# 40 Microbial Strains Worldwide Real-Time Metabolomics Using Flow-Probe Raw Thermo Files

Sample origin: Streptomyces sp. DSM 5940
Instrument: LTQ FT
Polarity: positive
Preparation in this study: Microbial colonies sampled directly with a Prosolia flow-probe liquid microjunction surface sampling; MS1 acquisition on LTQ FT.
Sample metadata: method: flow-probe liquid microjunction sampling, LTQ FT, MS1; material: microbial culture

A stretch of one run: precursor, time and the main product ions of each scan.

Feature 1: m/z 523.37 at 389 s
strong (>30%): 353.09 374.05 376.13 390.20 442.03 442.96 504.17 505.20 506.23
medium (5-30%): 382.48 412.17 433.13 463.13 464.84 477.02 479.13 494.30 513.80

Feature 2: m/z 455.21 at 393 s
strong (>30%): 394.91 407.94 408.86 436.17 437.07 445.23
medium (5-30%): 365.12 373.95 382.14 396.91 409.92 426.92 428.73 438.03 439.79 444.63 445.82 446.43

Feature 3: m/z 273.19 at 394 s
strong (>30%): 155.88 258.90
medium (5-30%): 190.92 214.89 225.11 254.07 255.03 256.01 263.01 263.88 264.72
weak (<5%): 127.93 191.78 201.12 213.06 227.11 242.03 242.82

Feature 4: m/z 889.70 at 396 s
strong (>30%): 870.26 871.28 872.30
medium (5-30%): 814.82 840.38 841.40 842.52 858.30 859.31 860.44 861.46
weak (<5%): 718.14 816.14 843.47 852.30 853.67 862.44 873.48

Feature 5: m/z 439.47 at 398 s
strong (>30%): 425.24 425.97 430.31
medium (5-30%): 276.12 357.99 378.99 396.22 420.18 421.08 422.16 424.25 429.40 431.02
weak (<5%): 291.96 341.25 394.26 416.37 417.23

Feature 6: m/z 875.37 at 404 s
strong (>30%): 827.40 857.30 858.45
medium (5-30%): 564.37 703.44 828.50 829.80 838.97 839.79 844.31 845.37 846.45 847.46 848.54 856.05 857.88
weak (<5%): 727.03 801.51

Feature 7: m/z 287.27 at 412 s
strong (>30%): 226.98 268.08 269.05 270.00
medium (5-30%): 184.93 201.09 208.93 220.87 226.01 240.12 241.00 242.11 243.10 244.12 244.95 258.04 259.08 271.11

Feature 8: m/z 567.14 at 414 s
strong (>30%): 223.89 548.11 549.16
medium (5-30%): 344.96 403.96 405.05 406.16 419.06 420.13 447.01 477.05 493.13 494.12 506.83 507.96 522.11 523.16 550.27

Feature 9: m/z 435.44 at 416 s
strong (>30%): 354.03 376.08 376.89 416.17 417.14 418.11
medium (5-30%): 344.13 345.18 353.05 354.85 360.04 375.04 389.14 390.20 391.11 419.14 420.99 426.13

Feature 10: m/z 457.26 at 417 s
strong (>30%): 359.13 382.13 396.84 428.89 438.11 439.12 440.15
medium (5-30%): 298.29 343.23 375.01 411.03 412.11 413.23 421.08 428.01 430.79 441.33 447.05

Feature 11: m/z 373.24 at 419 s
strong (>30%): 354.09 355.07 356.02 357.08
medium (5-30%): 283.14 313.00 326.00 327.01 328.04 329.01 330.02 342.85 343.88 344.71 352.09 363.17 363.91 364.80

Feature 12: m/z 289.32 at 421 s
strong (>30%): 210.84 222.90 228.85 270.91
medium (5-30%): 186.86 242.92 244.92 246.00 258.01 259.94 260.88 267.96 270.10 271.98 273.02 279.61 280.42 286.00

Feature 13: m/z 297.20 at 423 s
strong (>30%): 253.03
medium (5-30%): 194.80 218.82 224.81 230.92 236.83 251.99 253.96 260.99 266.22 267.03 268.10 270.07 278.08 279.00 280.02 281.08 287.78

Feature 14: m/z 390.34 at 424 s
strong (>30%): 371.95 373.07
medium (5-30%): 329.88 330.98 342.98 345.07 345.95 346.97 348.14 349.16 354.08 359.23 361.00 366.71 371.12 380.74 381.86
weak (<5%): 329.06

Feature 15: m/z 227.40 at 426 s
strong (>30%): 183.97 208.93 209.95 210.96
medium (5-30%): 168.94 170.93 181.03 181.95 182.85 185.04 185.91 196.85 199.04 199.98 212.85 217.54 218.06 218.75

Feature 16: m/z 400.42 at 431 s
strong (>30%): 382.28
medium (5-30%): 339.52 355.19 356.17 357.21 365.02 381.30 383.24 386.08 390.60 391.94
weak (<5%): 250.03 311.40 319.85 370.31 372.09 380.29 391.18

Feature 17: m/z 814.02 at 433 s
strong (>30%): 785.51 795.03 795.95 797.80
medium (5-30%): 324.95 627.32 734.11 740.26 740.83 755.04 766.73 774.73 778.05 783.05 786.71 787.38 794.42 796.97

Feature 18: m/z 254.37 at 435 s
strong (>30%): 194.01 194.98 237.02 246.02
medium (5-30%): 196.02 209.05 210.01 211.08 212.03 225.04 226.02 227.03 232.05 235.98 238.14
weak (<5%): 182.97 219.01 244.43

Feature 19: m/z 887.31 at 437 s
strong (>30%): 839.33 857.30 867.35 868.36 869.28
medium (5-30%): 474.22 681.29 687.26 838.24 840.24 840.90 850.00 856.32 858.43 870.37
weak (<5%): 544.25 826.27 841.94

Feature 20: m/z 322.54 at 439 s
strong (>30%): 304.08 305.09 312.55
medium (5-30%): 194.05 195.01 258.03 260.10 275.06 276.04 277.04 278.07 278.97 293.00 295.01 303.11 313.20 314.04 314.65

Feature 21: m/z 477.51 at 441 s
strong (>30%): 366.24 405.14 446.84 458.28 459.17 460.23 461.16 461.69 462.23 462.95
medium (5-30%): 344.94 395.94 417.92 431.07 432.09 432.94 467.71 468.39

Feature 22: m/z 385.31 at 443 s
strong (>30%): 311.96 339.00 356.10 366.04 367.02 368.03
medium (5-30%): 275.99 303.96 311.00 313.07 325.00 338.10 339.98 341.14 343.15 355.04 357.13 375.49

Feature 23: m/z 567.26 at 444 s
strong (>30%): 405.03 446.84 476.98 506.91 548.17 549.22 550.27
medium (5-30%): 344.88 406.17 448.06 505.94 519.85 522.16 531.15 536.36 537.06 547.19 552.01

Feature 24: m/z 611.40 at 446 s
strong (>30%): 351.22 592.21 593.31 594.34
medium (5-30%): 283.37 355.16 369.29 431.02 439.37 448.91 520.28 527.10 550.97 565.07 565.98 574.10 575.10 588.07

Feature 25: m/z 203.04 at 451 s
strong (>30%): 142.94 183.87 184.87 185.84
medium (5-30%): 73.86 128.95 147.00 156.99 157.91 158.90 159.95 161.01 174.02 174.95 176.03 186.99 189.06 194.06

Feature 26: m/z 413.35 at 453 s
strong (>30%): 301.10 383.04 395.09
medium (5-30%): 189.06 302.09 353.04 365.95 367.05 368.07 369.13 370.19 383.95 384.78 394.09 396.11 397.15 403.94 404.64

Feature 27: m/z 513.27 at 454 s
strong (>30%): 440.04 495.13 496.06
medium (5-30%): 383.04 384.08 423.05 424.15 439.06 441.18 451.09 452.14 468.07 469.11 494.21 497.11 503.05
weak (<5%): 337.14 466.18

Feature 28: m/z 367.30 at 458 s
strong (>30%): 202.96 203.97 348.03
medium (5-30%): 204.94 306.03 306.98 349.04 350.06
weak (<5%): 185.00 185.94 276.04 277.03 285.86 321.18 322.08 323.97 330.01

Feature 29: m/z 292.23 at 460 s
strong (>30%): 273.06 273.93
medium (5-30%): 185.00 219.87 230.96 244.99 245.99 246.96 248.04 263.95 275.02
weak (<5%): 128.84 249.00 249.99 263.02 282.96

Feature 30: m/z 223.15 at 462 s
strong (>30%): 133.87 204.93 205.88 206.93
medium (5-30%): 162.82 163.88 164.79 175.97 176.93 177.99 178.94 180.04 193.95 194.93 195.99 203.99 207.93 208.91

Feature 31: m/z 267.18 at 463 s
strong (>30%): 248.04 248.97 250.90 252.96
medium (5-30%): 114.69 181.89 206.95 208.86 220.03 221.03 222.02 222.94 223.96 238.02 239.06 249.93 251.87 253.95

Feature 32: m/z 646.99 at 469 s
strong (>30%): 559.85 602.82 628.05 629.13
medium (5-30%): 437.15 475.06 476.04 543.87 557.18 586.89 587.77 599.88 600.97 601.83 603.92 610.05 611.01 630.13

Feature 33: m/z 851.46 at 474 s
strong (>30%): 671.28 689.26 791.31 792.28 802.31 832.42 833.26
medium (5-30%): 509.25 527.21 679.36 690.21 804.36 805.10 814.62 822.47 827.52 833.80 834.46

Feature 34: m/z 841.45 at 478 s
strong (>30%): 298.33 299.20 414.12 415.06 822.19 823.41
medium (5-30%): 355.08 383.11 384.09 440.13 457.00 458.06 543.15 660.19 794.78 804.19 822.79 824.34

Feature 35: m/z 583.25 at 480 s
strong (>30%): 452.00 495.90 523.94 537.08 538.18 539.14 564.19 565.19 566.14
medium (5-30%): 436.02 449.20 458.12 496.99 522.88 540.31 552.28 567.32 573.09

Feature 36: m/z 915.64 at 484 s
strong (>30%): 897.27 898.34
medium (5-30%): 867.26 868.52 885.09 886.20 896.23
weak (<5%): 573.03 869.35 877.79 878.92 884.07

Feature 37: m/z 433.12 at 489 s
strong (>30%): 418.14 423.27
medium (5-30%): 342.93 344.01 353.19 360.12 365.14 374.11 387.08 388.08 397.00 414.11 415.11 416.08 417.18 418.99 422.66 424.00

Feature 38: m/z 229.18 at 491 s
strong (>30%): 185.99 210.96
medium (5-30%): 102.92 104.94 150.85 182.99 183.95 185.03 188.91 201.01 201.95 210.02 211.97 213.15
weak (<5%): 71.88 169.04 198.91 200.01

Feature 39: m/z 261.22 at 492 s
strong (>30%): 131.91 242.97 244.00 245.86
medium (5-30%): 85.79 176.98 188.83 200.94 215.03 216.04 216.90 224.90 232.02 232.97 234.07 242.02 244.99 246.98

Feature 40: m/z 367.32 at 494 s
strong (>30%): 202.99 203.97 348.08 349.01
medium (5-30%): 204.97 277.06 285.15 306.00 307.01 321.11 322.04 323.06 323.99 350.13 357.17 357.96
weak (<5%): 325.07 338.06

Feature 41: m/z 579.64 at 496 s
strong (>30%): 453.23 459.21 561.09 562.13
medium (5-30%): 407.07 407.62 408.14 417.11 446.16 453.98 459.98 479.30 480.53 511.04 533.98 542.97 560.22 569.73

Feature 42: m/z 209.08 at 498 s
strong (>30%): 150.78 180.96 189.82 190.87 191.87
medium (5-30%): 124.94 151.92 152.89 163.02 164.00 165.00 165.95 166.95 167.97 180.03 182.06 192.87 193.98

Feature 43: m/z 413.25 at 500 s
strong (>30%): 301.09 383.07 395.05
medium (5-30%): 297.09 302.14 352.82 366.02 367.01 368.02 369.21 370.11 382.25 383.91 384.94 394.10 396.21 403.08 404.31

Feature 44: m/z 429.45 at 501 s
strong (>30%): 311.28 341.01 358.60 411.06 419.41
medium (5-30%): 257.21 341.97 359.81 368.89 382.03 383.05 384.08 385.05 410.12 412.17 415.03 416.27 420.42

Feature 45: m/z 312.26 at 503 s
strong (>30%): 226.80 245.98 293.10 294.05 295.00
medium (5-30%): 218.05 246.59 254.97 267.05 269.08 276.03 283.04 284.10 290.11 297.89 302.45 303.13 303.83

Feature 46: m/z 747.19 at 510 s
strong (>30%): 404.95 464.64 524.90 728.16 729.08
medium (5-30%): 403.93 494.92 643.81 656.66 657.33 689.26 700.87 701.62 702.38 702.89 711.05 730.25 734.21

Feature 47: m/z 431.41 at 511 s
strong (>30%): 311.28 342.00 342.97 359.63 360.73 412.10 413.11 414.05 417.26 418.09 422.13 423.00
medium (5-30%): 312.28 317.10 333.05 340.98 344.09 358.71

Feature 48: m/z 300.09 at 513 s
strong (>30%): 271.06 280.98 282.03
medium (5-30%): 167.89 169.99 198.90 208.99 227.05 231.90 243.13 253.09 254.07 255.05 255.98 257.08 272.04 283.05 284.12

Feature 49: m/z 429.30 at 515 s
strong (>30%): 311.31 340.96 358.39 358.92 410.09 411.13 412.10
medium (5-30%): 222.99 309.28 317.16 342.02 343.04 359.77 368.00 381.99 384.13 385.09 386.08

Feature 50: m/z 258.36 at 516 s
strong (>30%): 139.91
medium (5-30%): 140.91 203.93 213.01 214.09 214.86 239.06 239.99 240.98 243.83
weak (<5%): 81.79 210.02 212.02 248.91

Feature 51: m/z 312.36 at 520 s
strong (>30%): 212.09 226.74 245.96 294.02 294.97
medium (5-30%): 217.94 221.91 246.60 253.08 265.01 266.05 267.01 268.13 276.09 283.08 284.09 293.11 302.98

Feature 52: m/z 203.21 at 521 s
strong (>30%): 142.96 156.89 183.97 184.91 185.93 187.01
medium (5-30%): 73.90 96.90 130.00 146.92 156.02 158.03 159.01 159.99 160.98 174.04 174.94 175.98

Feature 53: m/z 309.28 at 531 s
strong (>30%): 291.03 292.03
medium (5-30%): 119.97 248.92 252.04 264.05 265.04 266.07 267.01 268.02 273.14 280.00 281.06 282.07 290.13 293.06 299.39 300.69

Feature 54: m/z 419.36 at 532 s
strong (>30%): 330.01 401.04
medium (5-30%): 313.15 314.05 329.01 359.13 372.99 374.08 375.09 381.00 382.08 383.05 388.24 400.04 402.09 404.18 409.18 409.86

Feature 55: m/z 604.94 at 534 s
strong (>30%): 433.10 434.06 442.99 545.96 568.01 569.06 586.05 587.08
medium (5-30%): 442.06 506.03 514.94 523.03 524.40 544.15 545.05 558.66 567.04 587.94

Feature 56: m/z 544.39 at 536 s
strong (>30%): 381.00 456.81 498.97 525.04 526.09 527.12
medium (5-30%): 397.06 440.97 454.13 455.99 468.96 471.16 483.89 484.74 499.98 507.93 528.33 534.86

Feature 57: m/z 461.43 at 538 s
strong (>30%): 328.07 329.00 401.02 442.13 443.05 444.13 447.09 451.16 452.44
medium (5-30%): 233.12 342.23 362.98 370.93 416.19 417.13 438.93 446.19 451.69

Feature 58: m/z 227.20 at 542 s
strong (>30%): 208.95 209.98 211.04
medium (5-30%): 168.88 171.06 180.96 181.88 182.88 183.92 196.82 198.07 199.02 199.81 208.00 211.96 213.01 217.03 218.18

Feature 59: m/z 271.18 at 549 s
strong (>30%): 211.01 253.06 254.04
medium (5-30%): 166.84 210.11 212.12 225.06 225.99 226.95 228.14 252.04 254.98
weak (<5%): 158.02 229.08 242.11 243.08 256.01

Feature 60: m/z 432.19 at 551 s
strong (>30%): 374.10 413.07 414.02 415.03 417.20 418.10 418.89 422.22 423.05
medium (5-30%): 245.99 247.98 342.99 360.20 387.08 388.10 397.03 416.11 423.79

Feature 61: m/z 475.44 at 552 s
strong (>30%): 457.11 458.12
medium (5-30%): 247.05 328.06 342.14 401.10 402.15 429.07 430.13 456.18
weak (<5%): 199.93 202.07 229.11 343.21 412.19 413.25 439.05 459.11

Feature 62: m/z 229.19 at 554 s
strong (>30%): 185.99 210.96 212.00
medium (5-30%): 71.80 104.93 150.89 168.03 168.96 182.93 183.99 184.95 188.84 198.96 199.98 201.00 201.89 210.04 213.09

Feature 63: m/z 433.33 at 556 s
strong (>30%): 418.18 418.91 423.24
medium (5-30%): 344.05 353.05 360.05 386.97 388.02 396.95 402.86 403.91 409.04 414.06 415.06 416.10 417.11 423.80 425.12

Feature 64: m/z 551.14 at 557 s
strong (>30%): 298.29 389.02 444.80 504.87 513.95 515.06 531.56 532.16 533.17 534.21
medium (5-30%): 370.95 490.17 505.97 507.74 513.11 520.89 521.71 541.07

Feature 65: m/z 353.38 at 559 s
strong (>30%): 272.01 282.12 334.16 335.06 336.21 343.40 344.01
medium (5-30%): 263.00 272.98 283.10 292.91 307.03 308.01 309.11 310.19 316.78 323.13 324.97

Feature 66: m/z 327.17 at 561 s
strong (>30%): 233.02 282.08 308.06 309.02 310.07
medium (5-30%): 119.97 214.93 229.09 266.96 280.04 281.10 283.08 289.89 296.08 298.12 311.12 317.06 317.89

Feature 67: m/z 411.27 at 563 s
strong (>30%): 364.93 382.82 392.21 393.07 394.08
medium (5-30%): 290.90 297.21 298.13 311.11 322.19 350.92 365.99 367.13 368.15 374.93 382.12 384.01 401.86

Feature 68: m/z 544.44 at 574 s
strong (>30%): 363.01 381.01 396.22 456.77 525.12 526.14 527.16
medium (5-30%): 382.13 397.09 455.91 457.84 470.29 482.86 483.49 484.88 499.02 500.15 528.20

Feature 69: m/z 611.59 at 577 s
strong (>30%): 351.25 592.28 593.26 594.35
medium (5-30%): 283.33 355.11 365.32 369.21 431.01 439.32 550.76 564.93 566.07 567.19 574.89 587.60 595.50 600.98

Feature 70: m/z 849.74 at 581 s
strong (>30%): 800.42 820.43 830.38 831.38
medium (5-30%): 671.27 689.26 791.26 801.38 802.39 812.38 818.35 819.33 821.43 832.38
weak (<5%): 509.21 648.26 666.31 813.21

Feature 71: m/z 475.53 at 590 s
strong (>30%): 201.92 342.13 457.18 458.22 460.09 461.04
medium (5-30%): 199.93 200.99 247.12 267.97 269.00 270.10 337.17 364.26 403.24 415.03 429.04 456.28

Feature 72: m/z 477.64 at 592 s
strong (>30%): 202.07 404.96 459.11 460.14 461.90 462.98
medium (5-30%): 200.05 270.06 339.25 344.96 365.23 366.26 431.17 432.80 446.84 458.23 463.82 467.66

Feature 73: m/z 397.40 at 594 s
strong (>30%): 276.87 336.77 378.06 379.03 380.13
medium (5-30%): 277.92 316.07 316.85 318.88 337.90 352.09 353.10 353.93 361.15 367.06 369.05 387.60 388.71

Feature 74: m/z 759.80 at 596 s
strong (>30%): 588.20 720.72 723.05 740.61 741.41 742.36 744.61 747.97
medium (5-30%): 685.97 687.69 706.86 712.64 715.45 721.57 724.09 739.43 746.20 747.29
